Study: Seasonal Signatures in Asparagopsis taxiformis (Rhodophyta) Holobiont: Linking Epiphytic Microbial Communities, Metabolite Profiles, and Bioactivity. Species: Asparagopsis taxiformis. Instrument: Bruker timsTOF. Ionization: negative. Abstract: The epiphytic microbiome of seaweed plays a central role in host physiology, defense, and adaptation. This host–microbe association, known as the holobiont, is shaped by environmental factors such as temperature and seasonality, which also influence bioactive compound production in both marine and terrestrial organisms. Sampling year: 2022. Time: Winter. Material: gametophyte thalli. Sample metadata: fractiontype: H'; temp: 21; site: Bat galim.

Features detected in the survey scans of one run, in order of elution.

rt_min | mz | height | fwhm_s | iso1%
0.44 | 209.9494 | 6.4e5 | 5 | -
0.44 | 141.0171 | 4.4e5 | 5 | -
0.44 | 253.0933 | 4.1e5 | 12 | 10
0.44 | 313.1147 | 3.2e4 | 7 | -
0.44 | 127.0017 | 2.9e4 | 7 | -
0.44 | 177.8697 | 1.8e4 | 9 | -
0.44 | 294.6895 | 8.9e3 | 9 | -
0.44 | 201.0043 | 8.7e3 | 7 | -
0.44 | 113.0231 | 6.1e3 | 9 | -
0.47 | 182.8252 | 5.4e5 | 7 | -
0.47 | 163.8966 | 3.4e5 | 5 | 2
0.47 | 180.8272 | 2.9e5 | 7 | -
0.47 | 184.8231 | 2.7e5 | 7 | -
0.47 | 146.9662 | 1.9e5 | 5 | -
0.47 | 160.9221 | 9.3e4 | 7 | -
0.47 | 284.7337 | 8.4e4 | 7 | -
0.47 | 286.7316 | 7.8e4 | 7 | -
0.47 | 267.8031 | 6.4e4 | 5 | -
0.47 | 333.0197 | 5.8e4 | 9 | 11
0.47 | 388.6398 | 5.7e4 | 7 | -
0.47 | 318.9328 | 4.2e4 | 9 | -
0.47 | 436.9260 | 3.5e4 | 5 | -
0.47 | 143.9917 | 3.4e4 | 5 | -
0.47 | 265.8053 | 3.2e4 | 5 | -
0.47 | 288.7296 | 2.7e4 | 7 | -
0.47 | 160.8432 | 2.3e4 | 9 | -
0.47 | 272.9445 | 2.1e4 | 7 | -
0.47 | 242.9255 | 2.1e4 | 5 | -
0.47 | 270.9466 | 2.0e4 | 11 | -
0.47 | 245.8083 | 1.9e4 | 5 | -
0.47 | 158.8454 | 1.1e4 | 9 | -
0.47 | 162.8411 | 9.8e3 | 9 | -
0.47 | 138.8753 | 9.7e3 | 5 | -
0.47 | 136.8778 | 8.0e3 | 5 | -
0.47 | 283.0292 | 7.8e3 | 11 | -
0.50 | 172.8432 | 8.5e6 | 5 | 1
0.50 | 170.8451 | 4.2e6 | 5 | 1
0.50 | 216.8332 | 2.3e6 | 5 | 2
0.50 | 214.8352 | 1.2e6 | 5 | 2
0.50 | 128.8934 | 4.3e5 | 5 | -
0.50 | 126.8954 | 2.8e5 | 5 | -
0.50 | 228.8135 | 1.6e5 | 9 | -
0.50 | 211.8829 | 1.6e5 | 7 | -
0.50 | 230.8114 | 1.6e5 | 9 | -
0.50 | 130.8907 | 1.1e5 | 5 | -
0.50 | 320.7396 | 8.6e4 | 5 | -
0.50 | 318.7416 | 8.5e4 | 5 | -
0.50 | 366.7279 | 7.8e4 | 5 | -
0.50 | 368.7261 | 4.5e4 | 5 | -
0.50 | 364.7298 | 4.2e4 | 5 | -
0.50 | 322.7376 | 4.1e4 | 5 | -
0.50 | 110.9758 | 3.6e4 | 7 | -
0.50 | 301.8111 | 3.0e4 | 5 | -
0.50 | 316.7435 | 2.9e4 | 5 | -
0.50 | 112.9858 | 2.8e4 | 7 | -
0.50 | 247.9794 | 2.7e4 | 9 | -
0.50 | 414.7139 | 2.1e4 | 5 | -
0.50 | 412.7157 | 2.1e4 | 5 | -
0.50 | 381.0066 | 1.6e4 | 7 | -
0.50 | 174.8813 | 1.6e4 | 7 | -
0.50 | 120.9108 | 1.6e4 | 9 | -
0.50 | 118.9127 | 1.6e4 | 9 | -
0.50 | 344.7453 | 1.5e4 | 5 | -
0.50 | 298.8364 | 1.4e4 | 7 | -
0.50 | 234.9254 | 1.3e4 | 5 | -
0.50 | 274.7922 | 1.2e4 | 5 | -
0.50 | 300.8348 | 1.0e4 | 11 | -
0.50 | 103.0037 | 9.5e3 | 9 | -
0.50 | 350.7529 | 9.5e3 | 7 | -
0.50 | 378.7280 | 9.4e3 | 9 | -
0.50 | 222.9076 | 8.9e3 | 7 | -
0.50 | 348.7549 | 8.9e3 | 7 | -
0.50 | 146.9491 | 8.8e3 | 7 | -
0.50 | 296.8385 | 7.3e3 | 7 | -
0.50 | 202.8988 | 6.7e3 | 7 | -
0.50 | 206.9112 | 6.5e3 | 7 | -
0.50 | 220.9096 | 6.4e3 | 9 | -
0.50 | 324.9869 | 6.3e3 | 5 | -
0.50 | 242.8335 | 5.6e3 | 9 | -
0.50 | 254.8467 | 5.5e3 | 7 | -
0.50 | 298.8054 | 5.4e3 | 7 | -
0.50 | 376.7305 | 5.1e3 | 7 | -
0.53 | 126.9051 | 5.1e6 | 9 | -
0.53 | 218.8314 | 3.7e6 | 5 | 1
0.53 | 262.8216 | 7.9e5 | 5 | 2
0.53 | 266.8179 | 3.3e5 | 7 | -
0.53 | 310.8079 | 1.0e5 | 5 | -
0.53 | 190.8988 | 4.9e4 | 7 | -
0.53 | 192.8968 | 4.8e4 | 7 | -
0.53 | 404.7806 | 3.9e4 | 7 | -
0.53 | 406.7789 | 3.7e4 | 7 | -
0.53 | 220.9863 | 3.5e4 | 7 | -
0.53 | 238.8854 | 2.5e4 | 7 | -
0.53 | 228.8331 | 2.3e4 | 7 | -
0.53 | 208.9086 | 2.0e4 | 7 | -
0.53 | 276.8199 | 2.0e4 | 9 | -
0.53 | 322.8078 | 1.8e4 | 7 | -
0.53 | 192.9913 | 1.8e4 | 7 | -
0.53 | 346.9276 | 1.8e4 | 11 | -
0.53 | 274.8220 | 1.7e4 | 11 | -
0.53 | 299.0066 | 1.4e4 | 13 | -
0.53 | 402.7828 | 1.4e4 | 7 | -
0.53 | 226.8343 | 1.2e4 | 7 | -
0.53 | 121.0296 | 1.1e4 | 7 | -
0.53 | 230.8311 | 1.1e4 | 7 | -
0.53 | 300.7870 | 8.9e3 | 7 | -
0.53 | 243.0629 | 7.9e3 | 9 | -
0.53 | 261.9598 | 7.8e3 | 9 | -
0.53 | 392.7307 | 7.8e3 | 7 | -
0.53 | 162.9038 | 6.5e3 | 7 | -
0.53 | 402.9537 | 6.3e3 | 7 | -
0.53 | 134.0473 | 5.8e3 | 7 | -
0.53 | 194.9884 | 5.6e3 | 7 | -
0.53 | 222.8911 | 4.9e3 | 11 | -
0.53 | 129.0195 | 4.9e3 | 9 | -
0.56 | 276.7997 | 4.5e5 | 13 | -
0.56 | 380.7145 | 9.9e4 | 22 | -
0.56 | 236.9085 | 3.0e4 | 9 | -
0.56 | 238.9064 | 2.7e4 | 9 | -
0.56 | 254.8180 | 1.2e4 | 9 | -
0.56 | 258.8116 | 1.1e4 | 9 | -
0.56 | 284.8948 | 9.9e3 | 7 | -
0.56 | 271.8443 | 9.5e3 | 28 | -
0.56 | 222.9281 | 8.4e3 | 14 | -
0.56 | 409.9490 | 8.2e3 | 7 | -
0.56 | 335.0847 | 7.8e3 | 9 | -
0.56 | 220.9308 | 7.6e3 | 13 | -
0.56 | 260.8093 | 6.9e3 | 9 | -
0.56 | 239.8835 | 6.6e3 | 9 | -
0.56 | 304.8008 | 6.6e3 | 5 | -
0.56 | 241.8811 | 6.3e3 | 9 | -
0.56 | 256.8141 | 6.1e3 | 9 | -
0.56 | 306.7976 | 5.9e3 | 5 | -
0.59 | 201.0258 | 1.7e5 | 15 | 18
0.59 | 374.9928 | 3.4e4 | 12 | 11
0.59 | 359.0154 | 3.0e4 | 10 | 22
0.59 | 219.9781 | 1.0e4 | 11 | -
0.59 | 390.6618 | 9.7e3 | 17 | 17
0.59 | 157.0359 | 9.5e3 | 19 | -
0.59 | 143.0203 | 7.3e3 | 16 | -
0.59 | 194.8973 | 7.1e3 | 7 | -
0.59 | 343.0380 | 7.0e3 | 10 | -
0.59 | 196.8958 | 6.3e3 | 7 | -
0.59 | 342.6753 | 6.0e3 | 15 | -
0.62 | 217.0034 | 4.2e5 | 15 | 6
0.62 | 174.9927 | 7.3e4 | 13 | 5
0.62 | 202.9878 | 3.8e4 | 13 | 5
0.62 | 173.0130 | 1.6e4 | 20 | -
0.62 | 187.0100 | 1.5e4 | 10 | 17
0.62 | 159.0151 | 1.5e4 | 11 | -
0.62 | 332.9823 | 1.3e4 | 10 | -
0.62 | 317.0048 | 1.1e4 | 9 | 21
0.62 | 220.9962 | 9.2e3 | 13 | -
0.62 | 160.9771 | 7.3e3 | 10 | -
0.62 | 200.8383 | 6.9e3 | 14 | -
0.62 | 360.9773 | 6.8e3 | 10 | -
0.62 | 344.9998 | 6.6e3 | 9 | -
0.65 | 132.9821 | 1.1e4 | 11 | -
0.65 | 388.6634 | 7.1e3 | 14 | -
0.75 | 168.9466 | 8.6e3 | 20 | -
0.75 | 170.9438 | 5.4e3 | 17 | -
0.84 | 214.8939 | 5.6e3 | 14 | -
0.85 | 440.6455 | 9.7e3 | 40 | -
0.87 | 438.6500 | 2.6e4 | 38 | -
0.87 | 439.6478 | 9.5e3 | 31 | -
0.89 | 436.6496 | 1.7e4 | 27 | -
1.01 | 188.9056 | 1.4e4 | 193 | -
2.02 | 563.5545 | 6.4e3 | 120 | -
3.04 | 444.6437 | 7.9e3 | 151 | -
3.37 | 312.8234 | 2.8e4 | 56 | -
3.37 | 426.6939 | 5.0e3 | 93 | -
3.45 | 380.7145 | 1.7e5 | 79 | -
4.23 | 222.9152 | 7.1e3 | 80 | -
4.49 | 510.5874 | 4.9e3 | 14 | -
4.51 | 508.5895 | 5.2e3 | 15 | -
4.70 | 426.7513 | 3.3e4 | 12 | 8
4.70 | 424.7535 | 2.0e4 | 11 | -
4.81 | 242.1766 | 8.3e3 | 11 | -
4.98 | 430.8290 | 9.7e3 | 12 | -
5.10 | 460.6348 | 1.2e4 | 10 | -
5.10 | 462.6332 | 8.3e3 | 10 | -
5.10 | 458.6369 | 8.1e3 | 11 | -
5.17 | 410.7280 | 1.4e4 | 9 | -
5.17 | 209.0855 | 5.7e3 | 8 | -
5.19 | 414.7238 | 5.3e4 | 9 | 7
5.19 | 412.7260 | 4.6e4 | 8 | 7
5.19 | 250.7541 | 1.1e4 | 11 | -
5.19 | 252.7519 | 1.1e4 | 11 | -
5.19 | 418.7190 | 5.0e3 | 8 | -
5.25 | 349.2026 | 7.2e3 | 23 | -
5.29 | 502.5789 | 2.3e4 | 8 | 6
5.29 | 500.5808 | 1.1e4 | 8 | -
5.29 | 506.5748 | 1.1e4 | 8 | -
5.32 | 219.0700 | 8.6e3 | 12 | -
5.34 | 239.0782 | 1.6e4 | 36 | 19
5.41 | 418.2002 | 5.2e4 | 8 | 26
5.45 | 157.1237 | 1.7e4 | 8 | -
5.48 | 293.1766 | 1.1e5 | 6 | 18
5.48 | 236.1059 | 3.8e4 | 6 | 15
5.48 | 221.1551 | 2.0e4 | 6 | -
5.48 | 315.1587 | 4.8e3 | 6 | -
5.50 | 460.6714 | 5.2e3 | 6 | -
5.56 | 333.2081 | 2.5e4 | 8 | 22
5.58 | 642.5098 | 6.8e3 | 8 | -
5.58 | 640.5109 | 4.8e3 | 8 | -
5.61 | 221.0857 | 1.2e4 | 11 | 14
5.76 | 540.5812 | 1.1e5 | 7 | 6
5.76 | 538.5834 | 8.2e4 | 7 | 5
5.76 | 536.5854 | 2.1e4 | 7 | -
5.76 | 544.5776 | 1.9e4 | 7 | -
5.80 | 335.2234 | 8.0e3 | 9 | 20
5.82 | 265.1815 | 5.6e3 | 7 | -
5.83 | 122.9677 | 4.7e3 | 179 | -
5.87 | 188.9397 | 1.0e4 | 176 | -
5.94 | 578.5958 | 4.9e3 | 7 | -
5.96 | 339.2182 | 6.9e3 | 8 | -
6.02 | 228.9322 | 5.8e3 | 167 | -
6.06 | 171.1393 | 9.8e3 | 6 | -
6.11 | 602.5449 | 5.5e3 | 5 | -
6.13 | 604.5424 | 6.0e3 | 5 | -
6.15 | 116.9286 | 8.2e3 | 199 | -
6.23 | 206.1553 | 5.2e3 | 6 | -
6.25 | 313.1580 | 5.4e3 | 11 | -
6.29 | 235.1219 | 1.9e4 | 5 | 16
6.29 | 221.1552 | 1.2e4 | 7 | -
6.34 | 269.2130 | 6.4e3 | 11 | -
6.39 | 315.2545 | 1.2e4 | 6 | 19
6.39 | 487.9578 | 4.8e3 | 6 | -
6.46 | 656.5245 | 5.1e3 | 6 | -
6.51 | 669.3174 | 7.2e3 | 5 | 35
6.51 | 277.1848 | 6.6e3 | 14 | -
6.58 | 271.2284 | 4.7e3 | 14 | -
6.61 | 317.2127 | 2.5e4 | 11 | 24
6.63 | 367.2495 | 5.3e3 | 7 | -
6.65 | 297.1535 | 6.1e4 | 8 | 19
6.65 | 445.1872 | 6.1e4 | 7 | 26
6.65 | 265.1088 | 1.0e4 | 7 | -
6.65 | 145.0508 | 5.4e3 | 7 | -
6.68 | 265.1484 | 7.4e4 | 7 | 14
6.68 | 334.2065 | 5.0e3 | 6 | -
6.76 | 295.2283 | 7.7e3 | 7 | -
6.76 | 291.1996 | 7.0e3 | 15 | 19
6.79 | 269.1331 | 1.7e4 | 6 | 35
6.79 | 269.2124 | 1.4e4 | 9 | 22
6.82 | 680.9007 | 5.5e3 | 6 | -
6.84 | 678.9034 | 8.8e3 | 6 | -
6.84 | 676.9060 | 7.7e3 | 6 | -
6.86 | 323.2231 | 1.7e4 | 7 | -
6.86 | 594.9646 | 5.0e3 | 5 | -
6.88 | 311.1690 | 1.7e5 | 9 | 19
6.88 | 270.1410 | 1.6e4 | 7 | 35
6.91 | 646.9724 | 4.2e4 | 7 | 24
6.91 | 247.1707 | 2.8e4 | 8 | 21
6.91 | 650.9667 | 2.3e4 | 7 | 20
6.91 | 644.9753 | 1.7e4 | 7 | -
6.91 | 485.2761 | 1.6e4 | 8 | 30
6.91 | 545.2975 | 1.2e4 | 8 | 35
6.91 | 351.1615 | 7.0e3 | 9 | -
6.94 | 433.2598 | 5.0e3 | 10 | -
6.96 | 309.1747 | 2.8e4 | 7 | -
6.96 | 481.2578 | 1.8e4 | 8 | 29
6.96 | 319.2283 | 1.6e4 | 13 | 21
6.96 | 293.2126 | 1.4e4 | 8 | -
6.99 | 305.2156 | 5.6e3 | 15 | -
7.02 | 555.2851 | 1.1e5 | 10 | 27
7.02 | 336.9854 | 2.7e4 | 8 | 28
7.02 | 297.2442 | 2.3e4 | 17 | 24
7.02 | 698.9549 | 2.0e4 | 8 | 21
7.02 | 599.0139 | 1.7e4 | 8 | -
7.02 | 702.9494 | 8.6e3 | 8 | -
7.02 | 676.9737 | 8.0e3 | 8 | -
7.02 | 577.2674 | 7.9e3 | 8 | -
7.02 | 340.9799 | 7.4e3 | 8 | -
7.02 | 640.9972 | 7.2e3 | 8 | -
7.02 | 319.9957 | 6.4e3 | 6 | -
7.02 | 642.9938 | 6.2e3 | 6 | -
7.02 | 639.0013 | 4.8e3 | 8 | -
7.05 | 337.9839 | 5.5e4 | 8 | 24
7.05 | 338.9826 | 4.7e4 | 8 | 22
7.05 | 339.9810 | 2.6e4 | 8 | 26
7.05 | 597.0164 | 1.9e4 | 8 | -
7.05 | 595.0195 | 1.1e4 | 8 | -
7.05 | 696.9578 | 9.2e3 | 8 | -
7.05 | 601.0109 | 8.3e3 | 8 | -
7.05 | 344.8285 | 7.0e3 | 6 | -
7.05 | 563.0381 | 6.8e3 | 8 | -
7.05 | 678.9705 | 5.7e3 | 8 | -
7.07 | 199.1706 | 7.1e4 | 8 | 14
7.07 | 483.2731 | 1.6e4 | 7 | -
7.07 | 277.1489 | 1.5e4 | 12 | 33
7.07 | 565.0353 | 8.1e3 | 8 | -
7.07 | 567.0312 | 4.9e3 | 6 | -
7.10 | 353.2009 | 1.8e4 | 7 | 20
7.14 | 325.1847 | 2.1e5 | 8 | 20
7.14 | 470.7253 | 1.2e4 | 7 | -
7.14 | 709.3480 | 8.8e3 | 6 | 31
7.14 | 365.1764 | 7.4e3 | 8 | -
7.14 | 529.0944 | 5.6e3 | 6 | -
7.16 | 397.2270 | 1.0e4 | 5 | -
7.16 | 284.1570 | 6.8e3 | 9 | 36
7.18 | 362.2374 | 1.0e4 | 5 | -
7.20 | 293.1793 | 3.9e4 | 7 | 16
7.20 | 605.3546 | 1.1e4 | 5 | 34
7.20 | 421.2265 | 1.0e4 | 7 | -
7.20 | 459.2759 | 7.3e3 | 10 | 30
7.20 | 321.2440 | 7.1e3 | 11 | 24
7.20 | 441.2537 | 4.9e3 | 5 | -
7.25 | 355.9629 | 2.8e4 | 7 | 23
7.25 | 354.9645 | 2.6e4 | 7 | 22
7.25 | 356.9615 | 1.5e4 | 7 | -
7.25 | 353.9658 | 1.0e4 | 7 | -
7.25 | 326.2707 | 5.9e3 | 5 | -
7.25 | 435.2759 | 5.6e3 | 10 | -
7.25 | 357.9597 | 5.5e3 | 5 | -
7.27 | 295.2284 | 2.0e4 | 12 | 20
7.27 | 584.9802 | 1.2e4 | 5 | -
7.27 | 586.9772 | 1.1e4 | 5 | -
7.27 | 582.9831 | 5.4e3 | 7 | -
7.27 | 487.2918 | 5.0e3 | 13 | -
7.30 | 249.1864 | 8.7e4 | 6 | 16
7.30 | 653.3221 | 1.5e4 | 6 | 36
7.35 | 299.2596 | 6.7e3 | 11 | -
7.38 | 114.9264 | 2.7e5 | 7 | -
7.38 | 372.9435 | 2.3e5 | 7 | 23
7.38 | 371.9450 | 1.9e5 | 7 | 24
7.38 | 373.9420 | 1.6e5 | 7 | 23
7.38 | 628.9622 | 1.2e5 | 7 | 21
7.38 | 116.9233 | 9.6e4 | 7 | -
7.38 | 666.9360 | 9.4e4 | 7 | 22
7.38 | 664.9388 | 7.6e4 | 7 | 25
7.38 | 370.9464 | 7.2e4 | 7 | 24
7.38 | 374.9406 | 7.0e4 | 7 | -
7.38 | 632.9566 | 6.6e4 | 7 | 20
7.38 | 626.9650 | 5.2e4 | 7 | 20
7.38 | 791.9501 | 3.1e4 | 7 | 23
7.38 | 766.8776 | 3.1e4 | 7 | 24
7.38 | 662.9412 | 3.1e4 | 7 | 24
7.38 | 789.9537 | 2.7e4 | 7 | 25
7.38 | 670.9305 | 2.5e4 | 7 | -
7.38 | 770.8717 | 2.3e4 | 7 | -
7.38 | 375.9394 | 2.2e4 | 7 | -
7.38 | 653.3764 | 1.8e4 | 8 | 32
7.38 | 375.4422 | 1.6e4 | 7 | -
7.38 | 713.3980 | 1.4e4 | 7 | 41
7.38 | 804.9457 | 1.1e4 | 8 | -
7.38 | 764.8804 | 1.1e4 | 7 | -
7.38 | 772.8683 | 1.0e4 | 7 | -
7.38 | 787.9565 | 9.9e3 | 7 | -
7.38 | 802.9479 | 9.4e3 | 7 | -
7.38 | 795.9450 | 8.7e3 | 7 | -
7.38 | 806.9418 | 8.2e3 | 7 | -
7.38 | 672.9272 | 7.1e3 | 7 | -
7.41 | 598.9961 | 1.4e5 | 8 | 20
7.41 | 339.2006 | 1.1e5 | 10 | 21
7.41 | 596.9990 | 7.1e4 | 6 | 23
7.41 | 602.9904 | 5.3e4 | 6 | 21
7.44 | 225.1864 | 1.1e4 | 9 | -
7.44 | 389.9242 | 6.1e3 | 6 | -
7.44 | 323.2599 | 5.1e3 | 9 | -
7.46 | 331.2288 | 9.8e3 | 13 | 22
7.48 | 337.2060 | 1.8e4 | 7 | -
7.48 | 595.0455 | 1.5e4 | 7 | 22
7.48 | 593.0485 | 9.4e3 | 7 | 26
7.50 | 537.3079 | 7.7e3 | 13 | 30
7.50 | 437.2915 | 7.3e3 | 9 | 28
7.50 | 461.2917 | 6.5e3 | 9 | 30
7.50 | 597.3289 | 6.1e3 | 11 | -
7.52 | 705.3535 | 2.0e4 | 7 | 40
7.52 | 313.2390 | 7.4e3 | 7 | -
7.52 | 489.3078 | 5.6e3 | 12 | -
7.52 | 549.3292 | 5.0e3 | 13 | -
7.55 | 719.3694 | 1.9e4 | 7 | 39
7.55 | 213.1864 | 1.9e4 | 7 | 19
7.55 | 351.2548 | 1.4e4 | 7 | 23
7.55 | 354.3021 | 5.8e3 | 6 | -
7.57 | 675.0123 | 1.8e4 | 7 | 30
7.57 | 673.0155 | 9.3e3 | 7 | -
7.57 | 679.0066 | 7.2e3 | 7 | -
7.57 | 116.9285 | 5.7e3 | 113 | -
7.59 | 569.6231 | 1.5e4 | 20 | -
7.62 | 381.2328 | 1.1e4 | 5 | -
7.64 | 275.2022 | 4.8e4 | 6 | 22
7.64 | 473.2833 | 2.1e4 | 7 | 32
7.64 | 377.1702 | 5.1e3 | 9 | -
7.66 | 297.2443 | 2.3e4 | 14 | 18
7.66 | 417.2113 | 6.3e3 | 10 | 29
7.68 | 313.2392 | 8.8e3 | 7 | -
7.68 | 425.2584 | 6.3e3 | 5 | -
7.68 | 172.8433 | 5.1e3 | 241 | -
7.70 | 321.2443 | 1.1e4 | 9 | -
7.72 | 251.2021 | 1.0e5 | 6 | 15
7.72 | 321.2112 | 7.0e3 | 5 | -
7.74 | 615.0269 | 1.5e4 | 5 | 22
7.74 | 413.2911 | 8.9e3 | 9 | 35
7.74 | 613.0297 | 6.4e3 | 5 | -
7.74 | 619.0215 | 5.3e3 | 5 | -
7.76 | 565.0711 | 1.5e4 | 7 | 25
7.76 | 368.3175 | 1.2e4 | 5 | -
7.76 | 563.0740 | 9.0e3 | 7 | -
7.76 | 623.4165 | 6.0e3 | 5 | -
